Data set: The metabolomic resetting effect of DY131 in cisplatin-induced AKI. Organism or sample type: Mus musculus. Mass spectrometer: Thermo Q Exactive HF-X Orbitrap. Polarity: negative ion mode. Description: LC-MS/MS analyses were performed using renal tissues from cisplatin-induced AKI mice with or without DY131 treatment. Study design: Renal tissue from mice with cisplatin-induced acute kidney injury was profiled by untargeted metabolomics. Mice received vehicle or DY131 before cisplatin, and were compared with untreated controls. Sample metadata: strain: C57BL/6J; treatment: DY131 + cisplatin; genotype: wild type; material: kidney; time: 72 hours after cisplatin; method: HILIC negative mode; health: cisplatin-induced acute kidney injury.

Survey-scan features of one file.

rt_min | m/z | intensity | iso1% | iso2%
4.16 | 144.011 | 3.0e5 | - | -
4.18 | 189.040 | 3.5e5 | - | -
4.19 | 151.060 | 6.3e5 | - | -
4.21 | 150.041 | 5.5e5 | - | -
4.22 | 175.984 | 7.6e5 | 6 | 10
4.24 | 103.039 | 2.2e6 | - | -
4.27 | 132.011 | 2.0e6 | - | -
4.30 | 119.034 | 2.4e6 | - | -
4.30 | 101.023 | 2.3e6 | - | -
4.30 | 146.965 | 2.7e5 | - | -
4.35 | 544.269 | 7.3e5 | 30 | -
4.38 | 643.287 | 4.0e5 | 38 | -
4.39 | 243.062 | 7.4e5 | 9 | -
4.39 | 155.045 | 4.2e5 | - | -
4.41 | 619.288 | 2.5e6 | 31 | -
4.44 | 114.935 | 4.4e5 | - | -
4.46 | 524.298 | 1.3e6 | 26 | -
4.52 | 130.050 | 9.7e5 | - | -
4.52 | 278.088 | 3.7e5 | 10 | -
4.52 | 88.039 | 2.5e5 | - | -
4.53 | 341.083 | 9.9e5 | 9 | 3
4.53 | 314.064 | 3.1e5 | 11 | 35
4.53 | 496.268 | 2.6e5 | 20 | -
4.55 | 599.319 | 1.6e6 | 28 | -
4.60 | 283.077 | 2.9e5 | 10 | -
4.64 | 87.019 | 2.9e5 | - | -
4.74 | 164.071 | 1.1e7 | 10 | -
4.74 | 147.044 | 3.8e5 | - | -
4.75 | 122.975 | 5.0e5 | - | -
4.75 | 328.981 | 3.0e5 | - | -
4.77 | 152.995 | 2.1e7 | 3 | -
4.77 | 436.087 | 6.9e5 | - | -
4.77 | 719.178 | 3.7e5 | - | -
4.77 | 432.090 | 3.0e5 | - | -
4.78 | 282.084 | 7.4e6 | 10 | -
4.78 | 203.082 | 1.2e6 | 12 | -
4.78 | 150.041 | 3.0e5 | - | -
4.78 | 123.901 | 3.0e5 | - | -
4.80 | 341.083 | 3.3e5 | - | -
4.81 | 130.086 | 4.3e7 | 7 | -
4.81 | 218.103 | 5.9e6 | 9 | -
4.81 | 133.105 | 1.7e6 | - | -
4.84 | 293.208 | 2.1e6 | 11 | -
4.84 | 364.282 | 1.3e6 | - | -
4.86 | 222.134 | 1.8e7 | 9 | -
4.86 | 224.165 | 5.4e5 | 17 | -
4.90 | 152.995 | 6.2e6 | 3 | -
4.90 | 176.092 | 1.8e6 | 7 | -
4.92 | 175.983 | 6.2e5 | 6 | -
4.98 | 182.031 | 8.8e5 | 6 | -
5.00 | 123.901 | 3.0e5 | - | -
5.04 | 181.047 | 2.7e5 | - | -
5.07 | 217.002 | 1.9e6 | 7 | 1
5.07 | 135.970 | 5.1e5 | - | -
5.09 | 116.034 | 7.4e5 | - | -
5.09 | 201.024 | 6.0e5 | 11 | -
5.10 | 141.016 | 8.7e5 | - | -
5.14 | 182.031 | 8.6e5 | 5 | -
5.15 | 148.043 | 2.8e6 | 6 | 4
5.17 | 181.071 | 4.3e5 | - | -
5.23 | 185.021 | 2.6e6 | 4 | -
5.23 | 215.032 | 1.3e6 | 7 | -
5.23 | 242.051 | 9.6e5 | 7 | -
5.23 | 128.034 | 6.1e5 | - | -
5.23 | 367.104 | 3.7e5 | - | -
5.29 | 124.006 | 2.5e8 | 2 | 4
5.29 | 249.022 | 1.3e7 | - | -
5.29 | 79.956 | 3.8e6 | - | -
5.29 | 499.051 | 1.3e6 | - | -
5.29 | 251.017 | 1.2e6 | - | -
5.29 | 624.065 | 6.2e5 | - | -
5.29 | 874.093 | 4.8e5 | - | -
5.29 | 123.628 | 4.6e5 | - | -
5.29 | 749.079 | 4.5e5 | - | -
5.29 | 501.047 | 2.8e5 | - | -
5.29 | 81.952 | 2.7e5 | - | -
5.29 | 106.980 | 2.5e5 | - | -
5.31 | 304.070 | 4.0e5 | - | -
5.34 | 146.045 | 4.3e5 | - | -
5.37 | 128.034 | 5.7e7 | 6 | -
5.37 | 271.004 | 2.6e5 | - | -
5.38 | 308.098 | 2.7e6 | 13 | -
5.40 | 116.070 | 1.6e7 | 5 | -
5.40 | 179.055 | 2.4e6 | - | -
5.40 | 113.023 | 8.4e5 | - | -
5.40 | 239.077 | 8.2e5 | 9 | -
5.40 | 367.104 | 6.1e5 | - | -
5.40 | 161.045 | 4.2e5 | - | -
5.40 | 296.134 | 3.6e5 | - | -
5.41 | 215.032 | 1.1e6 | - | -
5.41 | 242.051 | 7.6e5 | - | -
5.44 | 180.066 | 3.6e6 | 10 | -
5.50 | 146.965 | 2.8e5 | - | -
5.54 | 114.055 | 8.2e6 | - | -
5.54 | 135.029 | 1.5e6 | - | -
5.54 | 337.043 | 2.7e5 | - | -
5.57 | 134.046 | 1.2e6 | - | -
5.57 | 212.032 | 6.3e5 | - | -
5.61 | 408.911 | 5.2e5 | - | -
5.61 | 310.934 | 4.9e5 | - | -
5.61 | 842.830 | 3.8e5 | - | -
5.61 | 156.450 | 2.5e5 | - | -
5.63 | 156.990 | 1.1e8 | 5 | 7
5.63 | 352.945 | 9.6e6 | 9 | 21
5.63 | 254.968 | 6.3e6 | 7 | 14
5.63 | 450.921 | 5.7e6 | 11 | 27
5.63 | 548.899 | 2.5e6 | 14 | 36
5.63 | 646.875 | 1.5e6 | 17 | 41
5.63 | 744.851 | 7.9e5 | - | -
5.63 | 142.974 | 4.8e5 | - | -
5.63 | 686.809 | 4.7e5 | - | -
5.63 | 746.853 | 3.9e5 | - | -
5.63 | 506.888 | 3.2e5 | - | -
5.63 | 784.786 | 2.8e5 | - | -
5.63 | 588.833 | 2.6e5 | - | -
5.69 | 134.046 | 1.4e6 | - | -
5.69 | 224.165 | 4.9e5 | 12 | -
5.70 | 114.935 | 2.5e5 | - | -
5.78 | 102.055 | 4.6e5 | - | -
5.83 | 135.029 | 3.1e6 | - | -
5.83 | 125.017 | 2.8e5 | - | -
5.86 | 187.097 | 2.6e5 | - | -
5.99 | 131.034 | 2.5e5 | - | -
6.00 | 193.985 | 8.3e5 | - | -
6.02 | 172.024 | 3.1e5 | - | -
6.07 | 108.011 | 5.8e5 | - | -
6.07 | 294.029 | 2.5e5 | 8 | -
6.12 | 135.970 | 5.3e5 | - | -
6.13 | 245.042 | 4.6e6 | - | -
6.16 | 88.039 | 2.2e7 | - | -
6.16 | 130.061 | 9.0e6 | - | -
6.16 | 283.113 | 2.6e6 | - | -
6.16 | 152.043 | 8.9e5 | - | -
6.18 | 212.064 | 7.2e6 | - | -
6.18 | 170.042 | 2.1e6 | - | -
6.18 | 294.068 | 1.5e6 | - | -
6.18 | 112.050 | 8.3e5 | - | -
6.18 | 376.071 | 8.0e5 | - | -
6.18 | 241.091 | 7.1e5 | - | -
6.18 | 234.046 | 5.7e5 | - | -
6.18 | 215.039 | 5.4e5 | - | -
6.18 | 316.050 | 4.4e5 | - | -
6.19 | 387.026 | 4.6e6 | 12 | -
6.19 | 127.000 | 4.9e5 | - | -
6.19 | 122.021 | 4.8e5 | - | -
6.19 | 143.990 | 4.4e5 | - | -
6.21 | 141.016 | 1.2e8 | 5 | 1
6.21 | 223.019 | 1.1e7 | 7 | -
6.21 | 305.023 | 8.2e6 | 9 | -
6.21 | 469.029 | 1.9e6 | - | -
6.21 | 99.005 | 1.2e6 | - | -
6.21 | 181.009 | 8.9e5 | - | -
6.21 | 345.015 | 8.8e5 | - | -
6.21 | 551.031 | 8.2e5 | - | -
6.21 | 263.012 | 8.1e5 | - | -
6.21 | 427.017 | 4.5e5 | - | -
6.21 | 410.987 | 4.0e5 | - | -
6.21 | 574.992 | 3.9e5 | - | -
6.21 | 141.478 | 3.6e5 | - | -
6.21 | 492.991 | 3.4e5 | - | -
6.21 | 656.996 | 2.8e5 | - | -
6.22 | 220.118 | 1.4e6 | - | -
6.22 | 134.046 | 8.5e5 | - | -
6.22 | 146.081 | 6.6e5 | - | -
6.22 | 224.165 | 4.7e5 | - | -
6.24 | 118.050 | 5.3e6 | - | -
6.24 | 195.050 | 1.7e6 | - | -
6.24 | 200.053 | 4.9e5 | - | -
6.27 | 203.028 | 2.5e5 | - | -
6.36 | 165.018 | 1.5e6 | 10 | -
6.36 | 121.028 | 4.0e5 | - | -
6.41 | 74.024 | 2.1e6 | - | -
6.41 | 156.027 | 4.1e5 | - | -
6.42 | 146.965 | 9.1e5 | - | -
6.52 | 145.013 | 2.2e6 | - | -
6.52 | 152.985 | 1.8e6 | - | -
6.52 | 167.996 | 3.8e5 | - | -
6.55 | 161.044 | 1.3e6 | 6 | -
6.58 | 145.061 | 2.3e7 | 5 | -
6.58 | 127.050 | 1.3e6 | - | -
6.58 | 313.112 | 7.8e5 | 11 | -
6.58 | 128.034 | 7.2e5 | - | -
6.58 | 230.039 | 4.1e5 | - | -
6.63 | 197.032 | 7.9e5 | - | -
6.64 | 104.034 | 2.7e6 | 3 | -
6.66 | 115.002 | 2.2e6 | - | -
6.66 | 188.067 | 2.6e5 | - | -
6.67 | 131.045 | 2.3e6 | 4 | -
6.67 | 113.034 | 2.8e5 | - | -
6.69 | 195.050 | 4.9e5 | 7 | -
6.71 | 135.029 | 8.2e5 | - | -
6.71 | 159.065 | 4.7e5 | - | -
6.71 | 302.160 | 4.4e5 | - | -
6.74 | 115.039 | 8.6e5 | - | -
6.74 | 152.001 | 4.0e5 | - | -
6.78 | 242.079 | 2.3e7 | 7 | 1
6.78 | 316.116 | 2.1e7 | 10 | 2
6.78 | 281.027 | 6.8e5 | - | -
6.78 | 573.220 | 6.2e5 | 19 | -
6.78 | 121.043 | 6.0e5 | - | -
6.78 | 171.005 | 5.6e5 | - | -
6.78 | 302.100 | 3.6e5 | - | -
6.78 | 428.109 | 2.9e5 | - | -
6.78 | 103.002 | 2.8e5 | - | -
6.78 | 152.995 | 2.5e5 | - | -
6.80 | 117.018 | 1.4e7 | 4 | -
6.83 | 188.055 | 2.4e6 | - | -
6.83 | 138.969 | 7.6e5 | - | -
6.83 | 135.970 | 2.8e5 | - | -
6.84 | 193.034 | 5.4e6 | 6 | -
6.84 | 131.045 | 1.7e6 | - | -
6.84 | 99.007 | 5.4e5 | - | -
6.84 | 113.023 | 3.3e5 | - | -
6.86 | 179.055 | 5.6e7 | 7 | 1
6.86 | 239.077 | 3.2e7 | 9 | 2
6.86 | 146.045 | 5.4e6 | - | -
6.86 | 215.032 | 2.0e6 | - | -
6.86 | 87.007 | 1.3e6 | - | -
6.86 | 125.023 | 9.4e5 | - | -
6.86 | 367.104 | 2.6e5 | - | -
6.86 | 162.048 | 2.6e5 | - | -
6.89 | 253.049 | 3.0e6 | 7 | -
6.89 | 267.011 | 3.2e5 | - | -
6.89 | 78.958 | 2.6e5 | - | -
6.90 | 214.048 | 1.8e7 | - | -
6.90 | 147.029 | 3.1e6 | - | -
6.90 | 101.023 | 1.2e6 | - | -
6.90 | 129.018 | 3.9e5 | - | -
6.90 | 451.086 | 3.2e5 | - | -
6.92 | 161.045 | 4.0e6 | - | -
6.92 | 211.996 | 3.8e5 | - | -
6.93 | 174.040 | 1.6e6 | - | -
6.93 | 324.093 | 4.5e5 | - | -
6.98 | 146.045 | 7.0e7 | 6 | 1
6.98 | 102.055 | 5.8e6 | - | -
6.98 | 128.034 | 5.0e6 | - | -
6.98 | 156.029 | 9.2e5 | - | -
6.98 | 152.058 | 6.7e5 | - | -
6.98 | 315.081 | 6.2e5 | - | -
6.98 | 168.027 | 3.1e5 | - | -
7.00 | 784.149 | 5.6e5 | 36 | -
7.00 | 261.072 | 3.1e5 | - | -
7.01 | 135.970 | 4.1e5 | - | -
7.07 | 154.061 | 2.9e5 | - | -
7.10 | 133.013 | 8.5e6 | 4 | 1
7.10 | 115.002 | 7.8e5 | - | -
7.10 | 88.039 | 7.1e5 | - | -
7.12 | 132.029 | 7.9e6 | - | -
7.15 | 273.038 | 3.5e5 | - | -
7.18 | 160.060 | 5.9e5 | - | -
7.23 | 226.995 | 4.2e5 | 5 | -
7.24 | 198.016 | 5.0e5 | - | -
7.32 | 171.005 | 4.3e5 | - | -
7.35 | 110.984 | 2.0e6 | - | -
7.35 | 78.958 | 7.6e5 | - | -
7.35 | 188.962 | 3.0e5 | - | -
7.38 | 203.067 | 5.2e5 | 8 | -
7.40 | 558.064 | 3.7e5 | 18 | -
7.50 | 346.056 | 1.2e6 | 12 | -
7.53 | 153.990 | 1.7e6 | - | -
7.53 | 326.004 | 2.5e5 | - | -
7.54 | 251.958 | 2.7e5 | - | -
7.56 | 96.959 | 3.6e7 | - | -
7.56 | 171.005 | 1.0e7 | 3 | -
7.56 | 194.926 | 9.6e6 | - | -
7.56 | 268.973 | 1.6e6 | - | -
7.56 | 98.955 | 1.5e6 | - | -
7.56 | 196.922 | 8.4e5 | - | -
7.56 | 239.016 | 6.6e5 | 10 | 11
7.57 | 606.073 | 2.4e6 | 18 | 5
7.57 | 302.533 | 4.2e5 | - | -
7.57 | 266.958 | 2.7e5 | - | -
7.59 | 174.937 | 6.6e5 | - | -
7.64 | 138.979 | 1.7e6 | - | -
7.64 | 236.947 | 4.6e5 | - | -
7.65 | 173.008 | 8.7e5 | 7 | -
7.67 | 229.011 | 1.6e6 | 7 | -
7.67 | 129.018 | 5.2e5 | - | -
7.67 | 326.978 | 3.1e5 | - | -
7.70 | 323.028 | 6.1e5 | 9 | -
7.70 | 207.991 | 4.1e5 | - | -
7.73 | 428.025 | 2.6e5 | - | -
7.78 | 300.049 | 9.0e5 | 9 | -
7.79 | 212.979 | 2.5e6 | - | -
7.79 | 347.039 | 1.5e6 | 11 | -
7.79 | 136.963 | 7.7e5 | - | -
7.79 | 155.001 | 5.6e5 | - | -
7.79 | 565.047 | 5.4e5 | 19 | -
7.79 | 356.098 | 5.2e5 | 16 | -
7.87 | 129.018 | 1.6e6 | - | -
7.87 | 173.008 | 6.1e5 | - | -
7.87 | 85.028 | 5.5e5 | - | -
7.92 | 196.894 | 2.5e5 | - | -
7.94 | 96.968 | 1.7e7 | - | -
7.94 | 194.945 | 2.3e6 | - | -
7.94 | 176.935 | 1.0e6 | - | -
7.94 | 239.981 | 7.5e5 | - | -
7.94 | 167.996 | 5.7e5 | - | -
7.94 | 174.946 | 3.1e5 | - | -
7.94 | 414.846 | 3.0e5 | - | -
7.94 | 292.923 | 2.6e5 | - | -
7.95 | 145.013 | 3.9e5 | - | -
7.95 | 629.134 | 2.8e5 | - | -
7.95 | 146.045 | 2.5e5 | - | -
7.97 | 136.963 | 7.4e5 | - | -
7.97 | 276.951 | 3.2e5 | - | -
7.98 | 322.044 | 3.0e5 | - | -
8.00 | 426.022 | 2.7e5 | - | -
8.03 | 166.974 | 5.0e5 | - | -
8.03 | 242.990 | 3.6e5 | - | -
8.05 | 184.985 | 3.7e5 | - | -
8.05 | 259.022 | 3.1e5 | - | -
8.06 | 140.011 | 8.4e6 | - | -
8.06 | 78.958 | 3.7e6 | - | -
8.06 | 237.988 | 4.8e5 | - | -
8.08 | 154.974 | 1.0e7 | 2 | -
8.08 | 310.956 | 3.5e6 | 4 | -
8.08 | 117.018 | 7.7e5 | - | -
8.13 | 252.942 | 9.7e5 | - | -
8.30 | 242.079 | 1.5e6 | 8 | 1
8.30 | 168.042 | 1.2e6 | 5 | -
8.37 | 292.947 | 1.2e6 | - | -
8.37 | 136.963 | 8.6e5 | - | -
8.40 | 273.001 | 3.8e5 | 7 | -
8.48 | 136.963 | 7.9e5 | - | -
8.48 | 234.941 | 4.5e5 | - | -
8.66 | 174.987 | 5.3e5 | - | -
8.82 | 173.103 | 5.9e5 | - | -
8.90 | 288.949 | 2.6e5 | - | -
8.96 | 145.097 | 4.8e5 | - | -
9.35 | 217.002 | 2.5e5 | - | -
9.37 | 174.946 | 5.7e5 | - | -
9.75 | 191.019 | 9.3e5 | - | -
9.90 | 194.905 | 7.2e5 | - | -
9.91 | 116.927 | 2.7e5 | - | -
9.96 | 135.944 | 3.1e5 | - | -
10.08 | 172.957 | 5.6e5 | - | -
10.09 | 208.934 | 3.1e5 | - | -
11.00 | 146.965 | 5.1e5 | - | -
11.08 | 124.006 | 2.9e5 | - | -
